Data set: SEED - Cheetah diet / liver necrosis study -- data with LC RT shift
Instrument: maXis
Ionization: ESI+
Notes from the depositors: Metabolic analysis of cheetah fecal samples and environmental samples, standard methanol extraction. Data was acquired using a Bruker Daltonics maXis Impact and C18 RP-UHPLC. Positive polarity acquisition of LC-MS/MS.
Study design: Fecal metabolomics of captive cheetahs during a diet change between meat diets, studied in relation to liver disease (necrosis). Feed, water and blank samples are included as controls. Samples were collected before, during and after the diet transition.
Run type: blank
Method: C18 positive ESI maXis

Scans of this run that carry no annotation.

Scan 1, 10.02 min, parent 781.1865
	peak_mz: 123.046 relInt: 2
	peak_mz: 223.063 relInt: 2
	peak_mz: 225.050 relInt: 1
	peak_mz: 285.012 relInt: 2
	peak_mz: 299.067 relInt: 3
	peak_mz: 300.065 relInt: 2
	peak_mz: 301.061 relInt: 3
	peak_mz: 341.023 relInt: 2
	peak_mz: 355.067 relInt: 7
	peak_mz: 356.071 relInt: 5
	peak_mz: 357.067 relInt: 5
	peak_mz: 358.075 relInt: 1
	peak_mz: 359.030 relInt: 2
	peak_mz: 360.027 relInt: 1
	peak_mz: 371.106 relInt: 3
	peak_mz: 372.098 relInt: 1
	peak_mz: 373.097 relInt: 2
	peak_mz: 374.091 relInt: 2
	peak_mz: 429.095 relInt: 2
	peak_mz: 431.084 relInt: 1
	peak_mz: 446.120 relInt: 1
	peak_mz: 781.187 relInt: 100

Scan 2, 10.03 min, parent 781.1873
	peak_mz: 223.064 relInt: 2
	peak_mz: 224.067 relInt: 2
	peak_mz: 267.000 relInt: 1
	peak_mz: 281.051 relInt: 2
	peak_mz: 297.084 relInt: 1
	peak_mz: 299.064 relInt: 3
	peak_mz: 300.065 relInt: 1
	peak_mz: 301.064 relInt: 2
	peak_mz: 341.025 relInt: 2
	peak_mz: 343.014 relInt: 1
	peak_mz: 355.071 relInt: 8
	peak_mz: 356.071 relInt: 6
	peak_mz: 357.070 relInt: 4
	peak_mz: 359.030 relInt: 3
	peak_mz: 360.031 relInt: 2
	peak_mz: 361.025 relInt: 3
	peak_mz: 371.104 relInt: 2
	peak_mz: 372.106 relInt: 1
	peak_mz: 373.098 relInt: 1
	peak_mz: 429.085 relInt: 1
	peak_mz: 430.100 relInt: 1
	peak_mz: 781.188 relInt: 100

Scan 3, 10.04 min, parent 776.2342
	peak_mz: 223.064 relInt: 48
	peak_mz: 224.065 relInt: 10
	peak_mz: 225.049 relInt: 10
	peak_mz: 281.050 relInt: 16
	peak_mz: 282.052 relInt: 10
	peak_mz: 285.010 relInt: 25
	peak_mz: 299.063 relInt: 47
	peak_mz: 300.063 relInt: 13
	peak_mz: 341.017 relInt: 20
	peak_mz: 355.071 relInt: 100
	peak_mz: 356.072 relInt: 32
	peak_mz: 357.069 relInt: 20
	peak_mz: 359.029 relInt: 32
	peak_mz: 360.030 relInt: 12
	peak_mz: 361.028 relInt: 9
	peak_mz: 371.103 relInt: 21
	peak_mz: 372.103 relInt: 17
	peak_mz: 373.102 relInt: 12
	peak_mz: 415.030 relInt: 11
	peak_mz: 429.088 relInt: 27
	peak_mz: 430.086 relInt: 18
	peak_mz: 445.126 relInt: 11

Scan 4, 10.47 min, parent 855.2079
	peak_mz: 223.065 relInt: 9
	peak_mz: 225.059 relInt: 4
	peak_mz: 281.051 relInt: 6
	peak_mz: 283.046 relInt: 4
	peak_mz: 285.012 relInt: 8
	peak_mz: 299.065 relInt: 13
	peak_mz: 300.062 relInt: 7
	peak_mz: 301.060 relInt: 5
	peak_mz: 341.024 relInt: 6
	peak_mz: 355.070 relInt: 33
	peak_mz: 356.073 relInt: 29
	peak_mz: 357.068 relInt: 22
	peak_mz: 359.028 relInt: 10
	peak_mz: 360.029 relInt: 6
	peak_mz: 361.027 relInt: 7
	peak_mz: 371.100 relInt: 11
	peak_mz: 372.105 relInt: 5
	peak_mz: 373.098 relInt: 7
	peak_mz: 374.096 relInt: 5
	peak_mz: 429.092 relInt: 8
	peak_mz: 431.085 relInt: 5
	peak_mz: 855.204 relInt: 100

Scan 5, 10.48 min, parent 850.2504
	peak_mz: 149.045 relInt: 6
	peak_mz: 223.065 relInt: 15
	peak_mz: 225.045 relInt: 6
	peak_mz: 267.002 relInt: 9
	peak_mz: 281.051 relInt: 16
	peak_mz: 285.011 relInt: 16
	peak_mz: 297.083 relInt: 5
	peak_mz: 299.063 relInt: 25
	peak_mz: 300.065 relInt: 6
	peak_mz: 341.020 relInt: 15
	peak_mz: 355.071 relInt: 100
	peak_mz: 356.071 relInt: 30
	peak_mz: 357.068 relInt: 20
	peak_mz: 358.065 relInt: 5
	peak_mz: 359.029 relInt: 25
	peak_mz: 360.030 relInt: 7
	peak_mz: 371.100 relInt: 23
	peak_mz: 372.101 relInt: 13
	peak_mz: 373.096 relInt: 9
	peak_mz: 429.092 relInt: 16
	peak_mz: 430.089 relInt: 10
	peak_mz: 445.119 relInt: 12

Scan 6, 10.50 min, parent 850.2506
	peak_mz: 209.077 relInt: 11
	peak_mz: 221.086 relInt: 8
	peak_mz: 223.065 relInt: 30
	peak_mz: 224.062 relInt: 9
	peak_mz: 225.043 relInt: 14
	peak_mz: 237.112 relInt: 7
	peak_mz: 281.049 relInt: 16
	peak_mz: 285.011 relInt: 16
	peak_mz: 299.062 relInt: 28
	peak_mz: 300.063 relInt: 7
	peak_mz: 341.016 relInt: 14
	peak_mz: 355.070 relInt: 100
	peak_mz: 356.072 relInt: 35
	peak_mz: 357.064 relInt: 22
	peak_mz: 359.029 relInt: 15
	peak_mz: 360.028 relInt: 13
	peak_mz: 371.104 relInt: 36
	peak_mz: 372.104 relInt: 17
	peak_mz: 415.033 relInt: 8
	peak_mz: 429.091 relInt: 12
	peak_mz: 430.089 relInt: 17
	peak_mz: 445.119 relInt: 8

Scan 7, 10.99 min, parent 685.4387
	peak_mz: 121.062 relInt: 8
	peak_mz: 123.041 relInt: 10
	peak_mz: 137.051 relInt: 5
	peak_mz: 147.020 relInt: 4
	peak_mz: 197.082 relInt: 6
	peak_mz: 211.092 relInt: 7
	peak_mz: 235.127 relInt: 6
	peak_mz: 237.111 relInt: 7
	peak_mz: 253.102 relInt: 5
	peak_mz: 309.132 relInt: 6
	peak_mz: 325.160 relInt: 4
	peak_mz: 359.131 relInt: 5
	peak_mz: 365.157 relInt: 5
	peak_mz: 397.180 relInt: 5
	peak_mz: 425.213 relInt: 5
	peak_mz: 627.556 relInt: 6
	peak_mz: 683.426 relInt: 5
	peak_mz: 683.625 relInt: 8
	peak_mz: 685.433 relInt: 100

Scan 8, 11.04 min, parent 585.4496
	peak_mz: 90.978 relInt: 5
	peak_mz: 107.967 relInt: 3
	peak_mz: 123.040 relInt: 5
	peak_mz: 135.080 relInt: 3
	peak_mz: 158.967 relInt: 4
	peak_mz: 197.078 relInt: 6
	peak_mz: 209.080 relInt: 5
	peak_mz: 223.095 relInt: 5
	peak_mz: 226.958 relInt: 3
	peak_mz: 235.134 relInt: 4
	peak_mz: 239.124 relInt: 3
	peak_mz: 251.126 relInt: 6
	peak_mz: 253.104 relInt: 4
	peak_mz: 255.136 relInt: 3
	peak_mz: 281.138 relInt: 4
	peak_mz: 529.389 relInt: 3
	peak_mz: 530.393 relInt: 4
	peak_mz: 582.274 relInt: 4
	peak_mz: 582.369 relInt: 14
	peak_mz: 583.361 relInt: 6
	peak_mz: 585.450 relInt: 100

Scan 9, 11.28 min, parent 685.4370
	peak_mz: 216.923 relInt: 1
	peak_mz: 685.437 relInt: 100

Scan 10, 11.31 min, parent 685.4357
	peak_mz: 685.436 relInt: 100

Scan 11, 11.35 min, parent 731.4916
	peak_mz: 147.004 relInt: 2
	peak_mz: 158.967 relInt: 6
	peak_mz: 172.981 relInt: 2
	peak_mz: 181.086 relInt: 2
	peak_mz: 221.111 relInt: 2
	peak_mz: 226.953 relInt: 11
	peak_mz: 238.987 relInt: 2
	peak_mz: 279.121 relInt: 2
	peak_mz: 685.444 relInt: 3
	peak_mz: 686.441 relInt: 24
	peak_mz: 687.347 relInt: 4
	peak_mz: 687.443 relInt: 100
	peak_mz: 688.441 relInt: 22
	peak_mz: 689.451 relInt: 2
	peak_mz: 705.463 relInt: 2
	peak_mz: 729.375 relInt: 2

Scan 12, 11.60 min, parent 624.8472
	peak_mz: 90.977 relInt: 4
	peak_mz: 147.005 relInt: 2
	peak_mz: 158.964 relInt: 11
	peak_mz: 162.997 relInt: 2
	peak_mz: 181.081 relInt: 2
	peak_mz: 195.098 relInt: 3
	peak_mz: 216.923 relInt: 5
	peak_mz: 218.919 relInt: 3
	peak_mz: 219.105 relInt: 3
	peak_mz: 226.952 relInt: 10
	peak_mz: 294.936 relInt: 2
	peak_mz: 413.979 relInt: 3
	peak_mz: 415.976 relInt: 2
	peak_mz: 455.994 relInt: 3
	peak_mz: 475.995 relInt: 4
	peak_mz: 477.999 relInt: 4
	peak_mz: 540.007 relInt: 13
	peak_mz: 558.021 relInt: 4
	peak_mz: 621.435 relInt: 2
	peak_mz: 622.029 relInt: 100
	peak_mz: 623.035 relInt: 17
	peak_mz: 623.340 relInt: 2

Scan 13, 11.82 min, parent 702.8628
	peak_mz: 90.977 relInt: 24
	peak_mz: 158.964 relInt: 47
	peak_mz: 191.028 relInt: 7
	peak_mz: 209.076 relInt: 8
	peak_mz: 226.952 relInt: 100
	peak_mz: 227.954 relInt: 8
	peak_mz: 230.980 relInt: 5
	peak_mz: 231.018 relInt: 7
	peak_mz: 253.141 relInt: 5
	peak_mz: 263.960 relInt: 6
	peak_mz: 279.115 relInt: 8
	peak_mz: 294.938 relInt: 24
	peak_mz: 295.943 relInt: 5
	peak_mz: 298.973 relInt: 8
	peak_mz: 309.161 relInt: 6
	peak_mz: 362.928 relInt: 9
	peak_mz: 363.188 relInt: 6
	peak_mz: 671.385 relInt: 5
	peak_mz: 699.622 relInt: 5
	peak_mz: 701.324 relInt: 5

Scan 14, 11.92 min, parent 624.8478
	peak_mz: 90.977 relInt: 4
	peak_mz: 123.044 relInt: 2
	peak_mz: 158.964 relInt: 6
	peak_mz: 209.077 relInt: 2
	peak_mz: 216.924 relInt: 7
	peak_mz: 218.916 relInt: 2
	peak_mz: 223.096 relInt: 2
	peak_mz: 226.952 relInt: 13
	peak_mz: 237.104 relInt: 3
	peak_mz: 331.955 relInt: 2
	peak_mz: 354.942 relInt: 2
	peak_mz: 393.968 relInt: 3
	peak_mz: 413.978 relInt: 2
	peak_mz: 475.998 relInt: 2
	peak_mz: 477.988 relInt: 5
	peak_mz: 540.005 relInt: 13
	peak_mz: 541.017 relInt: 2
	peak_mz: 558.020 relInt: 5
	peak_mz: 621.417 relInt: 2
	peak_mz: 621.962 relInt: 3
	peak_mz: 622.028 relInt: 100
	peak_mz: 623.033 relInt: 19

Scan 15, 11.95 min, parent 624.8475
	peak_mz: 90.978 relInt: 4
	peak_mz: 123.044 relInt: 2
	peak_mz: 158.964 relInt: 7
	peak_mz: 197.078 relInt: 1
	peak_mz: 216.922 relInt: 8
	peak_mz: 218.921 relInt: 2
	peak_mz: 226.951 relInt: 14
	peak_mz: 289.945 relInt: 1
	peak_mz: 331.956 relInt: 2
	peak_mz: 393.973 relInt: 3
	peak_mz: 411.979 relInt: 2
	peak_mz: 413.976 relInt: 1
	peak_mz: 415.973 relInt: 2
	peak_mz: 455.987 relInt: 2
	peak_mz: 475.994 relInt: 2
	peak_mz: 477.990 relInt: 3
	peak_mz: 540.010 relInt: 12
	peak_mz: 541.016 relInt: 2
	peak_mz: 558.015 relInt: 3
	peak_mz: 621.418 relInt: 2
	peak_mz: 622.028 relInt: 100
	peak_mz: 623.029 relInt: 12

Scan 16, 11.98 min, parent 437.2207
	peak_mz: 80.949 relInt: 38
	peak_mz: 90.976 relInt: 40
	peak_mz: 123.042 relInt: 47
	peak_mz: 158.964 relInt: 53
	peak_mz: 162.998 relInt: 70
	peak_mz: 163.032 relInt: 31
	peak_mz: 175.037 relInt: 46
	peak_mz: 179.069 relInt: 29
	peak_mz: 181.084 relInt: 41
	peak_mz: 193.081 relInt: 30
	peak_mz: 209.076 relInt: 56
	peak_mz: 237.114 relInt: 28
	peak_mz: 245.078 relInt: 29
	peak_mz: 249.113 relInt: 24
	peak_mz: 251.122 relInt: 28
	peak_mz: 255.057 relInt: 22
	peak_mz: 379.176 relInt: 24
	peak_mz: 435.217 relInt: 100
